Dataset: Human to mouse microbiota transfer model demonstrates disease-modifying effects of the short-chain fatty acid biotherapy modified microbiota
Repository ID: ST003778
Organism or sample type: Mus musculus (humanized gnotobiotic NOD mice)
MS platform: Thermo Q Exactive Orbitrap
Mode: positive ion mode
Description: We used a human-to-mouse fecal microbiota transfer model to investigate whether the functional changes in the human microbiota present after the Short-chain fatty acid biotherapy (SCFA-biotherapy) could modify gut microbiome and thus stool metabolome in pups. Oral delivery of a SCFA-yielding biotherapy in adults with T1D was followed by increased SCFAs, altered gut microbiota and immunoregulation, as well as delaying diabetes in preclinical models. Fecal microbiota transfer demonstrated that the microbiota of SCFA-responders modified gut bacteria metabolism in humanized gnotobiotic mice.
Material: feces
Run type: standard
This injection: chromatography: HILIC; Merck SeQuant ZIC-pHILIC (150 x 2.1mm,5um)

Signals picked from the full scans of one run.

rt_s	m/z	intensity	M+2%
1635	159.113	2.3e5	-
1635	147.113	1.5e5	-
1636	119.082	7.3e5	-
1636	103.087	6.4e5	-
1636	99.055	1.7e5	-
1636	284.222	1.5e5	-
1636	169.086	1.4e5	-
1636	151.112	1.1e5	-
1637	271.227	7.1e5	-
1637	219.175	2.0e5	-
1638	432.887	3.2e5	-
1638	158.118	2.4e5	-
1639	120.024	2.2e5	-
1640	130.123	5.8e5	-
1640	356.256	4.3e5	-
1640	119.040	3.2e5	-
1640	85.076	3.2e5	-
1641	111.117	6.6e5	-
1641	195.102	5.8e5	-
1641	215.095	3.7e5	-
1641	371.265	3.3e5	-
1641	209.129	2.8e5	-
1641	153.128	2.8e5	-
1641	193.143	2.5e5	-
1642	131.118	8.3e5	-
1642	311.233	5.0e5	-
1642	213.178	4.6e5	-
1642	235.180	4.1e5	-
1642	255.232	3.5e5	-
1642	316.285	3.4e5	-
1642	141.091	3.1e5	-
1642	135.102	2.8e5	-
1642	116.107	7.7e5	-
1642	177.128	7.6e5	-
1642	202.217	7.0e5	-
1642	183.175	6.3e5	-
1642	201.185	6.0e5	-
1642	340.096	5.4e5	-
1642	217.180	4.7e5	-
1642	129.128	4.2e5	-
1642	428.891	3.3e5	-
1642	153.091	3.3e5	-
1643	379.238	6.8e5	-
1643	224.186	5.3e5	-
1643	274.181	5.2e5	-
1643	227.157	5.1e5	-
1643	352.306	3.5e5	-
1644	280.163	7.2e5	-
1644	214.181	6.9e5	-
1644	271.202	6.8e5	-
1644	430.888	6.5e5	-
1644	249.206	6.4e5	-
1644	288.253	4.5e5	-
1644	215.166	4.3e5	-
1644	254.248	4.0e5	-
1644	313.143	3.6e5	-
1644	182.154	3.3e5	-
1644	193.134	3.1e5	-
1644	135.117	2.6e5	-
1645	292.190	7.7e5	-
1645	303.207	7.0e5	-
1645	270.243	6.9e5	-
1645	242.175	6.5e5	-
1645	227.139	5.7e5	-
1645	117.091	5.6e5	-
1645	128.107	5.6e5	-
1645	449.913	5.2e5	-
1645	277.731	3.4e5	-
1645	92.043	3.2e5	-
1645	172.117	3.2e5	-
1646	182.118	5.7e5	-
1646	259.169	5.6e5	-
1646	226.180	5.5e5	-
1646	186.149	5.5e5	-
1646	406.223	5.4e5	-
1646	280.264	5.4e5	-
1646	97.684	5.3e5	-
1646	287.222	5.0e5	-
1646	216.233	4.4e5	-
1646	209.155	4.2e5	-
1646	145.097	4.1e5	-
1646	217.159	4.0e5	-
1646	130.967	3.7e5	-
1646	168.113	3.7e5	-
1646	167.107	3.6e5	-
1647	348.257	7.3e5	-
1647	163.133	6.6e5	-
1647	100.076	6.1e5	-
1647	156.102	5.5e5	-
1647	223.181	5.5e5	-
1647	216.196	5.2e5	-
1647	566.428	4.9e5	-
1647	157.134	4.8e5	-
1647	212.175	4.2e5	-
1647	203.107	3.7e5	-
1648	194.155	8.2e5	-
1648	340.830	7.7e5	-
1648	453.259	7.5e5	-
1648	337.198	7.3e5	-
1648	476.329	7.3e5	-
1648	253.180	7.0e5	-
1648	340.683	6.7e5	-
1648	228.150	6.1e5	-
1648	252.159	5.9e5	-
1648	251.165	5.9e5	-
1648	109.101	5.3e5	-
1648	240.160	5.1e5	-
1648	214.217	4.7e5	-
1648	286.201	4.5e5	-
1648	145.142	4.4e5	-
1648	118.065	4.3e5	-
1648	255.207	4.3e5	-
1648	88.076	4.2e5	-
1648	130.087	4.2e5	-
1648	240.196	4.0e5	-
1648	222.185	3.8e5	-
1648	135.102	2.7e5	-
1649	447.916	7.1e5	-
1649	105.034	5.8e5	-
1649	156.113	5.2e5	-
1649	224.101	5.1e5	-
1649	239.175	4.8e5	-
1649	293.223	4.4e5	-
1649	151.076	3.3e5	-
1650	340.344	8.4e5	-
1650	187.145	7.1e5	-
1650	142.123	6.2e5	-
1650	205.086	5.7e5	-
1650	250.180	5.7e5	-
1650	680.453	4.8e5	-
1650	299.259	4.7e5	-
1650	199.180	4.6e5	-
1650	169.123	3.4e5	-
1651	129.102	8.4e5	-
1651	198.186	6.2e5	-
1651	156.139	6.0e5	-
1651	155.107	5.6e5	-
1651	236.165	4.7e5	-
1651	168.102	4.5e5	-
1651	127.087	4.2e5	-
1651	224.176	4.1e5	-
1651	173.129	3.7e5	-
1652	227.213	7.8e5	-
1652	224.165	7.5e5	-
1652	286.311	6.6e5	-
1652	353.207	6.2e5	-
1652	170.118	5.3e5	-
1652	85.189	5.0e5	-
1652	159.113	4.6e5	-
1652	213.178	4.3e5	-
1652	178.058	4.2e5	-
1652	210.149	3.8e5	-
1652	399.252	3.2e5	-
1653	370.233	7.4e5	-
1653	113.335	6.8e5	-
1653	169.134	4.9e5	-
1653	371.328	4.3e5	-
1653	117.070	4.3e5	-
1653	142.087	4.2e5	-
1653	196.170	4.0e5	-
1653	85.127	3.6e5	-
1653	241.154	3.2e5	-
1653	362.242	8.3e5	-
1653	195.123	7.8e5	-
1653	235.170	6.5e5	-
1653	461.857	5.7e5	-
1653	173.165	5.2e5	-
1653	270.244	3.5e5	-
1654	313.176	8.1e5	-
1654	154.123	6.2e5	-
1654	261.160	5.3e5	-
1654	271.226	4.5e5	-
1654	452.357	4.2e5	-
1654	234.148	2.9e5	-
1655	340.418	5.3e5	-
1655	200.165	5.1e5	-
1655	250.052	5.1e5	-
1655	151.097	3.1e5	-
1656	158.118	3.5e5	-
1657	226.200	7.0e5	-
1657	374.237	4.7e5	-
1657	100.109	4.6e5	-
1657	310.243	3.5e5	-
1659	213.178	5.8e5	-
1659	256.264	4.4e5	-
1659	703.501	4.2e5	-
1659	239.175	3.5e5	-
1660	222.113	5.9e5	-
1660	183.175	3.4e5	-
1660	242.176	3.3e5	-
1661	343.309	4.4e5	-
1661	151.076	2.5e5	-
1662	143.040	6.5e5	-
1662	219.048	4.9e5	-
1662	178.123	3.7e5	-
1662	111.117	3.2e5	-
1662	143.118	3.2e5	-
1662	209.155	2.3e5	-
1663	113.071	4.2e5	-
1663	383.293	3.7e5	-
1663	169.134	3.1e5	-
1664	173.129	2.9e5	-
1664	186.149	3.5e5	-
1664	168.102	3.4e5	-
1664	332.259	3.1e5	-
1665	190.108	3.3e5	-
1666	253.047	7.3e5	-
1666	227.199	6.4e5	-
1666	454.849	5.8e5	-
1666	89.071	4.1e5	-
1666	97.991	3.6e5	-
1667	453.449	6.8e5	-
1667	235.081	3.5e5	-
1667	340.928	3.4e5	-
1667	118.086	2.9e5	-
1668	198.149	3.8e5	-
1668	169.876	2.1e5	-
1669	218.155	7.7e5	-
1669	152.071	3.8e5	-
1670	340.426	6.3e5	-
1671	209.155	3.5e5	-
1671	191.165	2.6e5	-
1672	277.731	4.5e5	-
1672	178.123	3.8e5	-
1673	343.308	8.0e5	-
1674	217.159	2.9e5	-
1675	453.259	5.9e5	-
1676	340.092	5.7e5	-
1676	214.100	3.4e5	-
1677	343.294	3.2e5	-
1677	151.076	3.7e5	-
1677	163.123	3.2e5	-
1677	296.918	2.9e5	-
1678	340.705	5.9e5	-
1678	340.417	4.2e5	-
1678	183.080	2.5e5	-
1679	190.108	2.4e5	-
1679	130.087	2.2e5	-
1680	302.566	5.1e5	-
1680	247.180	3.2e5	-
1680	340.594	2.7e5	-
1680	169.134	2.3e5	-
1681	227.139	4.9e5	-
1681	193.097	2.8e5	-
1682	454.849	5.2e5	-
1682	404.234	4.9e5	-
1682	453.430	4.7e5	-
1682	299.259	3.8e5	-
1682	97.991	3.4e5	-
1682	128.071	3.3e5	-
1682	198.149	3.3e5	-
1682	151.087	2.9e5	-
1682	159.113	2.3e5	-
1682	185.129	2.3e5	-
1682	276.184	2.2e5	-
1682	182.118	1.8e5	-
1683	234.918	6.8e5	-
1683	128.958	2.5e5	-
1684	453.239	6.9e5	-
1684	340.170	4.2e5	-
1684	139.018	3.8e5	-
1684	136.076	2.1e5	-
1685	271.227	4.2e5	-
1685	274.911	3.9e5	-
1685	195.102	3.4e5	-
1686	254.175	3.4e5	-
1686	122.060	3.2e5	-
1686	209.155	2.7e5	-
1687	210.149	3.0e5	-
1688	142.098	6.1e5	-
1688	316.285	2.8e5	-
1688	169.134	2.2e5	-
1689	165.066	4.4e5	-
1689	235.081	3.2e5	-
1690	453.225	3.7e5	-
1690	142.087	2.5e5	-
1691	498.320	4.0e5	-
1691	332.258	3.6e5	-
1691	145.097	3.5e5	-
1692	340.690	6.3e5	-
1692	352.253	5.6e5	-
1692	235.170	3.1e5	-
1692	128.107	3.0e5	-
1692	464.336	2.7e5	-
1692	208.170	2.6e5	-
1692	152.107	2.1e5	-
1693	453.448	6.0e5	-
1693	340.433	4.5e5	-
1693	168.066	4.1e5	-
1693	404.733	2.8e5	-
1693	139.051	2.8e5	-
1693	202.922	2.7e5	-
1694	243.207	2.9e5	-
1694	224.186	2.6e5	-
1694	195.103	2.3e5	-
1694	128.949	2.0e5	-
1695	353.207	2.9e5	-
1696	340.805	7.3e5	-
1697	452.357	3.5e5	-
1698	393.313	3.3e5	-
1698	227.195	3.3e5	-
1698	288.093	3.1e5	-
1699	370.233	3.0e5	-
1699	253.923	2.7e5	-
1699	292.191	2.6e5	-
1701	227.213	5.9e5	-
1701	453.259	5.9e5	-
1701	340.177	5.4e5	-
1701	343.294	4.7e5	-
1701	304.249	3.0e5	-
1701	109.101	2.2e5	-
1701	130.087	2.1e5	-
1702	156.102	3.8e5	-
1702	404.732	3.4e5	-
1702	247.180	2.3e5	-
1702	388.253	2.3e5	-
1702	277.731	5.3e5	-
1702	156.113	3.6e5	-
1702	111.044	2.7e5	-
1702	164.079	2.4e5	-
1703	236.074	2.8e5	-
1703	294.207	2.8e5	-
1704	95.060	3.6e5	-
1704	142.087	2.8e5	-
1704	284.198	1.8e5	-
1704	147.960	1.7e5	-
1705	145.097	3.2e5	-
1705	158.118	2.0e5	-
1706	343.308	4.3e5	-
1706	498.343	3.7e5	-
1706	256.155	3.2e5	-
1706	199.124	2.8e5	-
1706	193.134	2.2e5	-
1706	703.500	2.1e5	-
1707	253.192	3.4e5	-
1707	113.071	3.0e5	-
1707	110.071	2.9e5	-
1707	254.175	2.2e5	-
1707	566.428	2.2e5	-
1707	140.082	2.1e5	-
1707	209.155	1.5e5	-
1708	340.096	3.1e5	-
1708	214.181	2.5e5	-
1708	461.857	2.5e5	-
1708	100.109	2.1e5	-
1708	157.098	1.7e5	-
1708	199.087	1.6e5	-
1708	200.128	1.3e5	-
1709	128.082	3.5e5	-
1709	452.358	2.6e5	-
1709	193.097	2.4e5	-
1709	122.072	2.4e5	-
1709	151.097	2.2e5	-
1709	186.149	1.6e5	-
1710	453.240	5.3e5	-
1710	453.468	4.5e5	-
1711	136.062	2.3e5	-
1711	137.071	2.2e5	-
1711	464.334	1.9e5	-
1711	116.071	1.9e5	-
1711	362.742	1.7e5	-
1712	147.960	2.1e5	-
1712	154.123	1.8e5	-
1713	182.010	5.6e5	-
1713	165.049	2.6e5	-
1713	168.066	1.7e5	-
1713	299.259	1.6e5	-
1713	143.082	1.6e5	-
1713	399.252	1.5e5	-
1713	160.097	1.5e5	-
1714	343.305	3.8e5	-
1714	319.055	2.4e5	-
1714	172.117	2.0e5	-
1714	566.428	1.9e5	-
1715	200.165	1.6e5	-
1715	117.066	1.3e5	-
1715	185.129	1.2e5	-
1715	122.060	1.7e5	-
1716	453.260	2.2e5	-
1716	159.113	1.7e5	-
1716	247.180	1.5e5	-
1716	275.176	1.1e5	-
1716	112.051	1.1e5	-
1716	128.949	1.1e5	-
1717	166.051	1.3e5	-
1717	158.082	1.2e5	-
1717	229.200	1.2e5	-
1717	168.113	1.1e5	-
1717	340.706	1.1e5	-
1718	353.207	1.6e5	-
1718	236.074	1.5e5	-
1718	310.201	1.2e5	-
1718	215.095	1.1e5	-
1719	101.071	2.1e5	-
1719	226.200	1.2e5	-
1720	152.017	3.2e5	-
1720	128.933	1.4e5	-
1721	235.170	1.1e5	-
1721	341.037	1.0e5	-
1722	227.140	1.3e5	-
